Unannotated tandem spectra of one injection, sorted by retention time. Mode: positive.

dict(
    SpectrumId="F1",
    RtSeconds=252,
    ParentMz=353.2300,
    masses=np.array([353.2279,351.2175,351.1610,181.0796,261.9832,295.1012,135.0049,233.0721,159.1165,121.0639]),
    heights=np.array([1000,214,46,43,42,40,38,37,35,33])
)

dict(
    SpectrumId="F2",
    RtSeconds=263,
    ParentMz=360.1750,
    masses=np.array([163.0751,164.0797,105.0316,153.0926,311.2176,170.0822,324.2360,127.0154,96.0790,342.2217]),
    heights=np.array([1000,218,158,105,88,87,83,82,75,74])
)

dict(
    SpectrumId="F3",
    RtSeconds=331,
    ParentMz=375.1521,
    masses=np.array([149.0595,149.0359,150.0692,219.0138,276.2094,373.1541,163.0824,336.2285,373.2289,201.1369]),
    heights=np.array([1000,250,239,147,126,126,124,113,111,108])
)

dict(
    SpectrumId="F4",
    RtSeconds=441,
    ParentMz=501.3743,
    masses=np.array([501.3757,499.3495,498.2731,261.1068,233.0748,377.2145,163.0699,228.1180,269.2692,233.1328]),
    heights=np.array([1000,98,90,87,80,64,59,57,57,54])
)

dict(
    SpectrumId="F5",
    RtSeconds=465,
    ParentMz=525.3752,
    masses=np.array([525.3766,523.3551,523.2306,225.1116,195.1376,297.2338,509.4168,399.2627,99.0369,159.1075]),
    heights=np.array([1000,116,40,23,22,22,22,21,20,20])
)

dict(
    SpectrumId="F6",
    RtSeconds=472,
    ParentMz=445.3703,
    masses=np.array([445.3656,443.3438,427.3676,315.0858,389.1627,273.2603,343.3181,191.1011,390.1454,271.1681]),
    heights=np.array([1000,761,350,328,258,236,227,224,224,218])
)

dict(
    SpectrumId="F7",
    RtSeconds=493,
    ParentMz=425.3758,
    masses=np.array([143.0709,125.0594,409.3303,407.3602,205.1930,267.2693,109.1050,425.3764,180.9842,246.2185]),
    heights=np.array([1000,553,516,484,476,395,386,346,334,314])
)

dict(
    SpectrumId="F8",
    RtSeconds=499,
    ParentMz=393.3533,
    masses=np.array([133.1025,159.1010,311.1532,147.1209,243.1700,175.1540,281.2289,107.0848,254.2761,135.1207]),
    heights=np.array([1000,497,393,351,335,304,299,283,272,267])
)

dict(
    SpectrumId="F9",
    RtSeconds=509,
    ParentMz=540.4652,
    masses=np.array([540.4615,174.1173,156.1009,537.5399,262.1812,303.3075,522.4293,239.1616,292.1075,522.4804]),
    heights=np.array([1000,142,129,108,104,104,95,94,92,87])
)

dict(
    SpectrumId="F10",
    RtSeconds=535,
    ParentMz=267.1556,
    masses=np.array([267.1560,249.1384,248.1412,265.1375,98.0879,170.9505,199.1908,209.0222,257.9019]),
    heights=np.array([1000,217,124,59,49,46,46,46,46])
)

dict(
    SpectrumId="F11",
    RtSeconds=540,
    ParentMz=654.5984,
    masses=np.array([337.1012,654.6028,262.2482,356.3480,280.2695,652.5281,636.5720,651.4707,338.1022,338.0720]),
    heights=np.array([1000,832,521,436,382,375,361,339,336,329])
)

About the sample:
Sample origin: Homo sapiens
MS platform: maXis
This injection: method: reverse phase C18, positive ESI, maXis II; extract: 80% methanol; treatment: decomposition of donor body outdoors; clinical group: deceased; material: skin swab
Dataset: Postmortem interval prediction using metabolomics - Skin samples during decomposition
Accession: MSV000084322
